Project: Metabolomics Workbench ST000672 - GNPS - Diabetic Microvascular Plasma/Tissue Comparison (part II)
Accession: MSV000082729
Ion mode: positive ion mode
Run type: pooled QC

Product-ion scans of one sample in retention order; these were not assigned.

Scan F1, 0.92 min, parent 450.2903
88.1113 ... 2.0, 107.0827 ... 0.9, 119.0874 ... 12.0, 309.2441 ... 10.9, 309.2768 ... 1.2, 377.1809 ... 5.4, 406.2318 ... 5.2, 406.2458 ... 1.4, 433.1812 ... 28.6, 450.2915 ... 100.0

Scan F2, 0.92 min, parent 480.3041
88.1135 ... 8.0, 308.2950 ... 100.0, 357.0665 ... 2.3

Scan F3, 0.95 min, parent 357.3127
59.0640 ... 75.0, 59.0745 ... 9.9, 88.1136 ... 22.4, 89.1148 ... 16.2, 214.1189 ... 3.9, 236.9224 ... 12.2, 252.9560 ... 8.4, 357.3146 ... 100.0

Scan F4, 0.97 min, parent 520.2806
88.1135 ... 25.2, 184.0723 ... 1.5, 460.1906 ... 7.1, 479.3041 ... 12.2, 520.2827 ... 100.0

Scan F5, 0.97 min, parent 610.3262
88.1123 ... 1.4, 100.1121 ... 7.2, 119.0879 ... 2.7, 184.0756 ... 1.5, 215.0456 ... 3.3, 281.0531 ... 1.3, 315.1045 ... 2.0, 355.0757 ... 11.3, 393.1447 ... 9.3, 511.2317 ... 52.3, 520.1614 ... 1.7, 550.1797 ... 2.6, 592.1292 ... 1.8, 610.3285 ... 100.0

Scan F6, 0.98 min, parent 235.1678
57.0720 ... 17.6, 151.0559 ... 7.2, 157.0185 ... 22.0, 179.1104 ... 100.0, 218.1133 ... 34.5

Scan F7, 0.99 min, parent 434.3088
59.0640 ... 75.3, 88.1129 ... 91.9, 417.2049 ... 100.0

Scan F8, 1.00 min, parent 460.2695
119.0875 ... 21.7, 135.0791 ... 4.9, 280.2679 ... 35.0, 322.2281 ... 7.5, 415.2008 ... 12.8, 442.3276 ... 35.2, 443.2052 ... 8.8, 460.2672 ... 100.0

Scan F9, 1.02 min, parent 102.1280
57.0727 ... 0.8, 58.0681 ... 1.7, 59.8995 ... 1.2, 60.0477 ... 33.6, 60.0847 ... 25.8, 72.0827 ... 1.0, 74.0987 ... 1.4, 102.1299 ... 100.0

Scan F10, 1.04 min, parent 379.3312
98.9765 ... 4.9, 100.1141 ... 15.2, 101.1097 ... 12.9, 154.9358 ... 6.0, 214.9550 ... 37.5, 236.1633 ... 8.1, 256.9615 ... 7.9, 257.0079 ... 6.8, 258.9500 ... 9.1, 280.0952 ... 8.3, 306.2374 ... 30.4, 318.9918 ... 7.6, 321.2431 ... 5.1, 379.3322 ... 100.0

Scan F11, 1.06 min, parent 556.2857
119.0826 ... 5.0, 133.0844 ... 4.0, 177.1106 ... 7.6, 230.2434 ... 7.8, 257.1424 ... 14.3, 265.1665 ... 5.6, 266.1453 ... 7.5, 333.1377 ... 6.3, 371.2219 ... 41.5, 380.1474 ... 22.3, 393.1438 ... 11.3, 397.1503 ... 11.4, 496.2920 ... 5.1, 511.2248 ... 100.0

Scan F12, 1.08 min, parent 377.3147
98.9763 ... 7.9, 154.9364 ... 4.1, 214.9499 ... 4.7, 217.0548 ... 2.5, 256.9651 ... 100.0, 261.0403 ... 6.5, 274.9675 ... 6.4, 304.2172 ... 4.2, 304.2372 ... 6.2, 317.0216 ... 9.6, 319.1322 ... 2.0, 360.2536 ... 2.2, 377.3173 ... 41.3

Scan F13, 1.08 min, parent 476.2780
88.1083 ... 5.9, 335.2561 ... 100.0, 377.2627 ... 12.1, 459.2737 ... 6.7

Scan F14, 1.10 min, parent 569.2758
59.0644 ... 4.2, 125.0070 ... 3.2, 184.0739 ... 52.3, 185.0784 ... 8.9, 464.2249 ... 7.8, 482.2256 ... 9.6, 551.3276 ... 3.4, 569.2726 ... 100.0

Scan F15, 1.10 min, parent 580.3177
88.1138 ... 13.1, 297.9640 ... 2.8, 301.1421 ... 13.5, 302.1306 ... 2.8, 302.1539 ... 7.6, 475.1802 ... 3.6, 580.3172 ... 100.0

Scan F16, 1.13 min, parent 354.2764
84.0815 ... 2.7, 88.1130 ... 100.0, 103.0777 ... 6.0, 183.1151 ... 4.0, 294.2082 ... 10.2, 319.2621 ... 22.5, 354.2780 ... 73.4

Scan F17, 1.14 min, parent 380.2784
100.1152 ... 2.2, 102.1285 ... 100.0, 195.1232 ... 2.0, 201.0400 ... 2.1, 338.9650 ... 4.0, 380.2766 ... 35.3

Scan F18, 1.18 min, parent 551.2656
59.0629 ... 9.3, 59.0763 ... 1.3, 119.0522 ... 3.7, 119.0847 ... 2.5, 119.0948 ... 0.9, 120.0903 ... 0.9, 400.1679 ... 3.4, 430.1667 ... 6.2, 491.2373 ... 10.3, 534.2580 ... 8.2, 551.2698 ... 100.0

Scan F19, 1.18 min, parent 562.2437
136.9319 ... 5.0, 192.9586 ... 5.5, 321.2057 ... 4.8, 457.2030 ... 100.0, 465.3648 ... 4.9, 475.2096 ... 27.9, 482.3933 ... 4.4, 532.2449 ... 6.5, 562.2450 ... 78.1

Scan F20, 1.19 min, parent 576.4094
89.0582 ... 5.3, 121.0729 ... 11.7, 133.0822 ... 18.0, 387.2855 ... 5.6, 455.1850 ... 56.7, 479.1894 ... 23.2, 479.4049 ... 9.3, 496.4221 ... 73.0, 516.2324 ... 6.4, 531.1674 ... 13.0, 540.2309 ... 3.3, 559.3731 ... 38.7, 559.4027 ... 18.4, 576.4170 ... 100.0

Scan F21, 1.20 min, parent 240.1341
55.0585 ... 2.6, 85.0436 ... 15.4, 127.0865 ... 25.8, 153.1012 ... 2.2, 158.1561 ... 6.6, 164.0860 ... 6.8, 180.9864 ... 7.1, 240.1361 ... 100.0

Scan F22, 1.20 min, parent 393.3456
123.1208 ... 2.5, 292.2000 ... 2.5, 293.1869 ... 3.2, 302.1864 ... 4.8, 320.2582 ... 5.1, 376.2590 ... 100.0, 393.3460 ... 23.9

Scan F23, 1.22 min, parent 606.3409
88.1158 ... 9.8, 252.0107 ... 6.2, 367.1945 ... 7.5, 516.2545 ... 17.7, 546.2659 ... 29.8, 546.2889 ... 17.8, 546.3170 ... 3.0, 606.3362 ... 100.0

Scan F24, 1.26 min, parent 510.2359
119.0853 ... 3.5, 375.1395 ... 9.4, 375.1581 ... 4.2, 415.1712 ... 13.1, 450.0309 ... 9.1, 493.2195 ... 100.0, 510.2368 ... 9.7

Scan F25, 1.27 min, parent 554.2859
67.0566 ... 2.1, 91.0566 ... 2.4, 413.2726 ... 90.2, 554.2906 ... 100.0

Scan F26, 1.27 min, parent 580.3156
88.1151 ... 100.0, 483.1847 ... 37.5

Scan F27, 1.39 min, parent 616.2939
88.1129 ... 27.4, 329.8815 ... 11.3, 433.9964 ... 19.4, 497.1370 ... 3.5, 518.3158 ... 10.6, 532.2975 ... 23.8, 555.1466 ... 10.9, 556.1397 ... 14.6, 556.2137 ... 11.0, 557.1504 ... 11.0, 557.1754 ... 39.6, 580.3069 ... 11.2, 614.3084 ... 11.5, 616.2974 ... 100.0

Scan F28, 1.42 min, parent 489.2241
119.0515 ... 9.1, 129.0595 ... 7.1, 197.0515 ... 11.7, 341.1376 ... 7.7, 489.2309 ... 100.0

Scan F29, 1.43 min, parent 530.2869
103.0407 ... 4.6, 107.0843 ... 2.5, 157.0565 ... 3.1, 171.1166 ... 2.2, 185.1347 ... 2.3, 269.2312 ... 6.8, 387.2891 ... 7.4, 388.2965 ... 5.2, 389.2674 ... 89.9, 389.2960 ... 16.7, 471.2518 ... 8.3, 512.3001 ... 1.9, 530.2948 ... 100.0

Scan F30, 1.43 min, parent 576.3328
88.1136 ... 26.9, 455.1870 ... 17.5, 459.2489 ... 1.8, 479.3855 ... 6.0, 479.4053 ... 1.3, 496.4244 ... 14.7, 514.2151 ... 5.1, 516.2312 ... 6.8, 516.2529 ... 3.6, 516.3076 ... 1.4, 517.2653 ... 1.9, 518.3220 ... 2.8, 559.3761 ... 1.5, 576.3278 ... 100.0
